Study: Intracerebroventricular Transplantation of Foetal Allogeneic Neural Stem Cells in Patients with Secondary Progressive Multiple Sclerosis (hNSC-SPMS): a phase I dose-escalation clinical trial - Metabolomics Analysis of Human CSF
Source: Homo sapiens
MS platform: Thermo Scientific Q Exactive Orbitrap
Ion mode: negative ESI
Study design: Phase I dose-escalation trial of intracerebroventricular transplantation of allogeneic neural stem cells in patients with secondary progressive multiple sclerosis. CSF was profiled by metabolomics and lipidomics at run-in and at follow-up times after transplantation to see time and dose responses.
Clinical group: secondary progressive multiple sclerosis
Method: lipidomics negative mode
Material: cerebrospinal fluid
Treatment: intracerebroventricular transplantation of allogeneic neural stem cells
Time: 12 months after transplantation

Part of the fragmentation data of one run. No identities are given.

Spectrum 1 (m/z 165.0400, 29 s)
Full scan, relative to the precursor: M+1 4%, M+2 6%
74.9892, 5
91.0207, 4
92.9999, 7
149.0085, 100
165.0399, 16

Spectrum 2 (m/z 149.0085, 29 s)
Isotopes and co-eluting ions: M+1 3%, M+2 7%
65.0129, 2
65.9970, 2
67.0287, 1
74.9893, 6
86.0057, 1
90.0748, 1
92.9998, 8
107.0604, 2
131.0600, 1
149.0085, 100

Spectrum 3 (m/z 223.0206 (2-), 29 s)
59.0124, 100
74.9893, 10
92.9999, 13
141.0159, 30
149.0083, 11
206.9966, 5
241.0381, 9

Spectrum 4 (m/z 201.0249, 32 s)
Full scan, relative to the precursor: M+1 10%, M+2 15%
59.0124, 100
157.0348, 6
159.0139, 5
201.0248, 11

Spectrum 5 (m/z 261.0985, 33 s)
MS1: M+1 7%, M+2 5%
81.8680, 7
150.9878, 100
243.0879, 26
261.0987, 80

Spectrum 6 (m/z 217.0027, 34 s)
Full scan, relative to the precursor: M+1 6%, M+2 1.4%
54.9518, 2
59.0124, 100
147.8401, 2
174.9917, 31
217.0025, 15

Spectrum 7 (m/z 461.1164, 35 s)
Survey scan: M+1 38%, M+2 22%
89.0414, 86
281.0162, 28
282.9970, 7
339.0048, 13
355.0332, 9
357.0121, 6
361.9608, 5
371.0662, 100
445.0851, 10
461.1181, 5

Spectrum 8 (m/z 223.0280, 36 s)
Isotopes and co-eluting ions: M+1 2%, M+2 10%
59.0124, 10
74.9892, 3
92.9997, 4
141.0157, 3
149.0084, 3
206.9970, 3
223.0279, 100

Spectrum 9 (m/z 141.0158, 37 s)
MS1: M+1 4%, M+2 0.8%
59.0124, 100

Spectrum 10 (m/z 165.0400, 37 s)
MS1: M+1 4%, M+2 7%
74.9892, 6
91.0206, 4
92.9999, 7
149.0085, 100
165.0399, 15

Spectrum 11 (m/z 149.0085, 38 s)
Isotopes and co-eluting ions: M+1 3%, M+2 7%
65.0131, 7
65.9969, 6
74.9893, 8
92.9999, 10
131.0601, 5
149.0085, 100

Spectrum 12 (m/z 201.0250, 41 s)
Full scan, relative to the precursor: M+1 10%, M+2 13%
59.0124, 100
157.0344, 5
159.0137, 5
201.0250, 12

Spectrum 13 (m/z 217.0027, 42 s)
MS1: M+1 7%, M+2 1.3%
59.0124, 100
98.0508, 2
132.0556, 3
174.9916, 41
217.0029, 14

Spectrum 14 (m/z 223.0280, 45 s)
59.0124, 4
70.0096, 1
74.9892, 4
92.9998, 4
141.0155, 1
149.0088, 3
206.9969, 2
223.0280, 100

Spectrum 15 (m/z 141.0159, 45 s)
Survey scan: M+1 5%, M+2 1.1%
59.0124, 100

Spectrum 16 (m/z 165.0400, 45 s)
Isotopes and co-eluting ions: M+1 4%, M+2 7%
74.9892, 5
91.0209, 4
93.0000, 7
149.0085, 100
165.0399, 17

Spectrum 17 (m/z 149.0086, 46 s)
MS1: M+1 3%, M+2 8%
65.0131, 16
65.9970, 11
67.0289, 9
74.9893, 7
84.0439, 5
107.0608, 5
149.0086, 100

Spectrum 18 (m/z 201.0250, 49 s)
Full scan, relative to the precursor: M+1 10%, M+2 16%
59.0124, 100
157.0348, 5
159.0139, 6
201.0249, 13

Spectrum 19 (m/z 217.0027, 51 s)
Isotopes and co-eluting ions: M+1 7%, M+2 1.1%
59.0124, 100
80.9038, 2
132.9810, 2
174.9916, 36
217.0027, 14

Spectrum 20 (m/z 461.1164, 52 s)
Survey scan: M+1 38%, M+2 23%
89.0414, 76
99.0651, 4
281.0163, 28
282.9943, 7
339.0043, 15
355.0359, 9
371.0663, 100
381.1757, 6
445.0850, 7
446.4347, 4

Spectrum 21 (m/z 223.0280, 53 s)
56.9570, 1
57.0807, 1
59.0123, 3
74.9895, 4
93.0000, 4
149.0086, 4
206.9967, 2
208.7817, 1
223.0280, 100

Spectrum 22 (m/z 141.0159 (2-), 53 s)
59.0124, 100

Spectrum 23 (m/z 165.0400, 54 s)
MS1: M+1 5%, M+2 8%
74.9891, 6
91.0206, 5
92.9998, 8
149.0085, 100
165.0401, 18

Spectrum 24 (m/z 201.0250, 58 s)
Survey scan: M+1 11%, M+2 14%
59.0124, 100
157.0345, 6
159.0138, 5
201.0249, 14

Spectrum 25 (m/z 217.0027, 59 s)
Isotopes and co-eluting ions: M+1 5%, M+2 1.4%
59.0124, 100
132.9812, 2
174.9916, 39
217.0024, 16

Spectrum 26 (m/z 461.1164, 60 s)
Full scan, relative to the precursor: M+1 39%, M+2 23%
89.0414, 93
281.0161, 35
282.9939, 6
304.8516, 5
339.0037, 16
355.0330, 5
370.3352, 6
371.0656, 100
445.0822, 13

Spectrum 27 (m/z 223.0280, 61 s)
59.0123, 1
62.0265, 1
74.0160, 1
74.9894, 3
93.0000, 4
149.0080, 3
206.9966, 2
223.0280, 100

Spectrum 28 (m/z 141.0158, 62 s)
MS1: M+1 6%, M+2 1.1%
59.0124, 100

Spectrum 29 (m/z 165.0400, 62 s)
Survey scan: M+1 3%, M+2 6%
74.9892, 6
91.0207, 4
92.9999, 7
149.0084, 100
165.0400, 13

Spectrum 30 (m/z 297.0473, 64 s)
92.9694, 12
149.0084, 83
168.1604, 12
264.9844, 38
281.0151, 31
297.0480, 100

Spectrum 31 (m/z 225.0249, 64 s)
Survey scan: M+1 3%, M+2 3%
57.7692, 2
59.2246, 2
93.0004, 4
97.5887, 2
225.0249, 100

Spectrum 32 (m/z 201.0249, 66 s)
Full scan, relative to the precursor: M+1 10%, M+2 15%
59.0124, 100
157.0346, 5
159.0141, 5
201.0248, 12

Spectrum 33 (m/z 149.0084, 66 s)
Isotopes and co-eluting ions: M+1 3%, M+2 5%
65.0130, 16
65.9970, 14
74.9894, 7
79.0791, 5
84.0441, 6
91.0288, 6
107.0602, 8
123.8670, 5
131.0606, 8
149.0083, 100

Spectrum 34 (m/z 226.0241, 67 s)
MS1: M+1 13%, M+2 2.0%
72.0952, 2
74.9890, 3
76.9861, 2
92.9999, 2
95.1108, 2
226.0258, 100

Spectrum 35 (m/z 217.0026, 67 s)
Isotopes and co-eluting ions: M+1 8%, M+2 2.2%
59.0124, 100
132.9809, 2
174.9915, 42
217.0023, 16

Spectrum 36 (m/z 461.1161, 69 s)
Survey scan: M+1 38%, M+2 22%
73.9388, 3
89.0413, 78
116.0019, 3
281.0146, 24
339.0023, 15
355.0333, 5
371.0661, 100
445.0845, 6

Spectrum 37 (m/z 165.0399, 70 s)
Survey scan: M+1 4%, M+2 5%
74.9895, 5
91.0206, 4
92.9999, 7
149.0085, 100
150.0086, 2
165.0399, 16

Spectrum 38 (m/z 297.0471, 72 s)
61.8900, 10
62.9714, 8
149.0084, 73
211.9659, 10
264.9846, 44
281.0161, 34
297.0474, 100

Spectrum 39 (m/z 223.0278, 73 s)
74.9892, 5
92.9997, 3
149.0083, 4
206.9962, 3
223.0279, 100

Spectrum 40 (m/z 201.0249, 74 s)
59.0124, 100
157.0348, 5
159.0137, 6
201.0250, 11

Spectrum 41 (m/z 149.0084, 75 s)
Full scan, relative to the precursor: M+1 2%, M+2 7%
65.0128, 6
65.9971, 6
67.0286, 5
74.9894, 6
91.0290, 9
92.9999, 6
107.0604, 5
113.0438, 5
131.0603, 9
149.0085, 100

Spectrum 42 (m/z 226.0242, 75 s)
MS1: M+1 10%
96.0000, 3
145.8939, 4
169.0702, 3
226.0260, 100

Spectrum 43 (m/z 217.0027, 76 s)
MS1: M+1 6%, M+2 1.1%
59.0124, 100
132.9804, 3
174.9915, 39
217.0025, 15

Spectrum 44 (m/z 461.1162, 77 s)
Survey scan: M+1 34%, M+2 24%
55.0265, 3
78.9493, 4
89.0413, 79
264.9854, 4
281.0160, 24
282.9944, 9
339.0031, 15
355.0335, 8
371.0660, 100
445.0839, 7

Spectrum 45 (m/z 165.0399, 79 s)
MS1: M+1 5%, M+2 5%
74.9894, 4
91.0208, 4
92.9998, 9
149.0085, 100
165.0398, 15

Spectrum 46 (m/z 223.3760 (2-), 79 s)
74.9893, 100
92.9999, 51
149.0083, 68
206.9969, 40
241.0382, 19

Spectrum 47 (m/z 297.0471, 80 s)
149.0083, 69
264.9856, 45
281.0157, 25
282.9957, 10
297.0477, 100

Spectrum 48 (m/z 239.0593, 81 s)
74.9893, 3
91.0207, 11
149.0087, 2
223.0280, 100

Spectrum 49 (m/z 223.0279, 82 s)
74.9893, 5
92.9999, 2
149.0085, 3
206.9961, 2
223.0280, 100

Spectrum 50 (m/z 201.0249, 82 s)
59.0124, 100
157.0346, 5
159.0138, 5
201.0250, 13

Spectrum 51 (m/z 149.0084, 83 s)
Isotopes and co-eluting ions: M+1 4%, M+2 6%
65.0130, 11
65.9969, 6
74.9891, 6
91.0288, 5
93.0000, 5
118.9667, 4
131.0605, 5
149.0085, 100

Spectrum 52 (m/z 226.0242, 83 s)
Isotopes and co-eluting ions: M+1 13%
50.7021, 1
51.6916, 2
63.4770, 2
65.3258, 2
146.2111, 2
209.9940, 3
217.5583, 2
226.0257, 100

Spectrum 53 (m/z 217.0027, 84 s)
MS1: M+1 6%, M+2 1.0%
59.0124, 100
132.9808, 3
174.9917, 41
217.0025, 16

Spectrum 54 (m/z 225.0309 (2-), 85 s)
74.9894, 95
76.9861, 52
93.0000, 100
94.9966, 39
149.0087, 60
151.0052, 76
208.9752, 53
208.9934, 95
243.0373, 67

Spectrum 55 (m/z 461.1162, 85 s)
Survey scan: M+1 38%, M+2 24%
89.0414, 100
111.1143, 4
234.0239, 4
264.9839, 5
281.0166, 28
339.0042, 11
355.0365, 7
371.0663, 97
424.1924, 4
445.0849, 10

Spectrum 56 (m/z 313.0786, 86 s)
74.9892, 10
87.0259, 3
91.0207, 100
93.0000, 14
104.8991, 4
131.8832, 4
136.1504, 5
223.0283, 25
224.8203, 4
251.7656, 4

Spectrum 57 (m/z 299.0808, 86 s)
59.0124, 100
149.0085, 15
150.9878, 6
167.0198, 4
223.0287, 6
239.0594, 12
266.9628, 4
282.9945, 28

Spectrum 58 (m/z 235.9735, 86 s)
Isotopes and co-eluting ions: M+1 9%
59.0124, 100
109.0482, 4
155.0354, 4
191.9836, 7

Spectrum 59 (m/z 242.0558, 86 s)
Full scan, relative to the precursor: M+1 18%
74.9893, 2
91.0206, 5
92.0199, 2
93.0002, 2
93.0174, 4
224.0284, 36
225.0247, 9
226.0258, 100

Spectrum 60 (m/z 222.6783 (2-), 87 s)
74.9893, 100
92.9999, 34
149.0087, 60
206.9964, 36
241.0380, 22
